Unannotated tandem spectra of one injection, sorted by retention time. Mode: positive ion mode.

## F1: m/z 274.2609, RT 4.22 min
| m/z | rel. int. |
|---|---|
| 70.029 | 54 |
| 88.042 | 65 |
| 91.021 | 20 |
| 93.013 | 13 |
| 98.944 | 13 |
| 102.061 | 37 |
| 105.041 | 20 |
| 106.056 | 59 |
| 112.962 | 21 |
| 130.975 | 16 |
| 230.232 | 39 |
| 233.118 | 25 |
| 235.153 | 19 |
| 256.248 | 169 |
| 257.253 | 21 |
| 274.260 | 999 |

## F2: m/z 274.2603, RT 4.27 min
| m/z | rel. int. |
|---|---|
| 88.043 | 50 |
| 130.974 | 43 |
| 148.985 | 67 |
| 191.066 | 85 |
| 205.019 | 47 |
| 211.126 | 100 |
| 230.231 | 52 |
| 235.153 | 46 |
| 256.249 | 170 |
| 274.261 | 999 |

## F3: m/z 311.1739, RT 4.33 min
| m/z | rel. int. |
|---|---|
| 109.000 | 51 |
| 111.015 | 92 |
| 125.034 | 60 |
| 130.975 | 65 |
| 148.992 | 46 |
| 153.030 | 318 |
| 163.089 | 78 |
| 181.101 | 120 |
| 191.088 | 185 |
| 192.088 | 42 |
| 209.099 | 999 |
| 210.100 | 137 |
| 237.096 | 182 |
| 309.119 | 54 |

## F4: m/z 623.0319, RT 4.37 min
| m/z | rel. int. |
|---|---|
| 287.935 | 48 |
| 289.931 | 81 |
| 329.948 | 43 |
| 331.944 | 129 |
| 333.940 | 45 |
| 351.951 | 85 |
| 353.946 | 52 |
| 393.963 | 242 |
| 395.959 | 47 |
| 413.970 | 153 |
| 415.966 | 140 |
| 455.982 | 204 |
| 457.980 | 62 |
| 475.990 | 231 |
| 477.985 | 399 |
| 540.004 | 999 |
| 541.006 | 83 |
| 558.016 | 299 |
| 623.031 | 768 |

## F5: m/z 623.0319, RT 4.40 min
| m/z | rel. int. |
|---|---|
| 269.922 | 45 |
| 287.935 | 48 |
| 289.930 | 81 |
| 290.916 | 51 |
| 329.948 | 41 |
| 331.943 | 145 |
| 333.938 | 43 |
| 351.950 | 93 |
| 353.946 | 51 |
| 373.956 | 47 |
| 393.964 | 238 |
| 413.970 | 166 |
| 415.966 | 139 |
| 455.983 | 209 |
| 457.979 | 63 |
| 475.989 | 236 |
| 477.985 | 383 |
| 540.003 | 999 |
| 541.007 | 98 |
| 558.015 | 349 |
| 623.032 | 827 |

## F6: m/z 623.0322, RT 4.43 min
| m/z | rel. int. |
|---|---|
| 125.964 | 50 |
| 269.924 | 56 |
| 287.935 | 53 |
| 289.930 | 81 |
| 290.916 | 46 |
| 291.927 | 43 |
| 311.936 | 52 |
| 329.948 | 41 |
| 331.944 | 135 |
| 333.941 | 41 |
| 351.950 | 111 |
| 353.946 | 59 |
| 373.956 | 52 |
| 393.964 | 266 |
| 395.960 | 48 |
| 413.970 | 173 |
| 415.966 | 166 |
| 455.982 | 226 |
| 457.979 | 78 |
| 475.989 | 256 |
| 477.985 | 426 |
| 478.982 | 42 |
| 540.004 | 999 |
| 541.007 | 110 |
| 558.015 | 348 |
| 623.031 | 892 |

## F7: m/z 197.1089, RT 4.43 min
| m/z | rel. int. |
|---|---|
| 70.030 | 481 |
| 72.046 | 92 |
| 82.033 | 50 |
| 98.029 | 474 |
| 98.944 | 54 |
| 111.997 | 67 |
| 124.085 | 391 |
| 132.933 | 71 |
| 137.046 | 104 |
| 141.112 | 106 |
| 153.042 | 122 |
| 154.049 | 999 |
| 169.111 | 329 |
| 180.081 | 83 |
| 197.109 | 171 |

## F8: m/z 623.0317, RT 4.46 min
| m/z | rel. int. |
|---|---|
| 245.922 | 41 |
| 269.923 | 49 |
| 287.934 | 49 |
| 289.931 | 92 |
| 290.915 | 51 |
| 291.927 | 46 |
| 329.949 | 44 |
| 331.943 | 143 |
| 333.939 | 43 |
| 351.951 | 101 |
| 353.945 | 46 |
| 373.956 | 45 |
| 393.964 | 277 |
| 395.960 | 51 |
| 413.970 | 169 |
| 415.966 | 148 |
| 455.982 | 222 |
| 457.979 | 64 |
| 475.990 | 227 |
| 477.985 | 389 |
| 540.004 | 999 |
| 541.007 | 88 |
| 558.015 | 323 |
| 623.031 | 872 |

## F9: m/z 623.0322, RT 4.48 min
| m/z | rel. int. |
|---|---|
| 269.922 | 46 |
| 287.935 | 41 |
| 289.931 | 72 |
| 290.915 | 45 |
| 291.926 | 42 |
| 329.949 | 41 |
| 331.943 | 128 |
| 351.950 | 104 |
| 353.946 | 42 |
| 373.956 | 44 |
| 393.964 | 224 |
| 395.958 | 47 |
| 413.970 | 149 |
| 415.966 | 151 |
| 455.983 | 192 |
| 457.979 | 63 |
| 475.989 | 221 |
| 477.985 | 391 |
| 540.004 | 999 |
| 541.006 | 80 |
| 558.015 | 326 |
| 623.032 | 797 |

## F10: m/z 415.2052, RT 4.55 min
| m/z | rel. int. |
|---|---|
| 107.056 | 106 |
| 119.058 | 999 |
| 120.062 | 83 |
| 135.055 | 193 |

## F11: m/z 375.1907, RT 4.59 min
| m/z | rel. int. |
|---|---|
| 130.976 | 62 |
| 148.988 | 46 |
| 154.992 | 45 |
| 179.031 | 93 |
| 195.064 | 51 |
| 211.060 | 221 |
| 212.065 | 42 |
| 302.120 | 78 |
| 319.123 | 115 |
| 343.163 | 775 |
| 344.168 | 198 |
| 345.166 | 49 |
| 358.187 | 999 |
| 359.190 | 260 |
| 360.187 | 67 |
| 375.190 | 968 |

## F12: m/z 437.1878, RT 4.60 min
| m/z | rel. int. |
|---|---|
| 70.028 | 40 |
| 110.041 | 39 |
| 115.059 | 23 |
| 120.050 | 41 |
| 129.075 | 36 |
| 130.975 | 70 |
| 148.985 | 31 |
| 167.003 | 30 |
| 183.134 | 21 |
| 226.135 | 20 |
| 269.143 | 20 |
| 303.108 | 46 |
| 377.183 | 25 |
| 397.172 | 277 |
| 398.174 | 60 |
| 415.182 | 47 |
| 437.188 | 999 |

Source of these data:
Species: Staphylococcus sp.
Mass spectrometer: impact HD
Study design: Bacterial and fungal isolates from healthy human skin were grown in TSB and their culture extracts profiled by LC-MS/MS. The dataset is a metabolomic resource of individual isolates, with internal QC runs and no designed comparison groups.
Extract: SPE HLB, 100% MeOH elution
Setting: human skin isolate
Medium: TSB
Material: culture extract of skin isolate
Project: Human Skin Microbiome Isolates
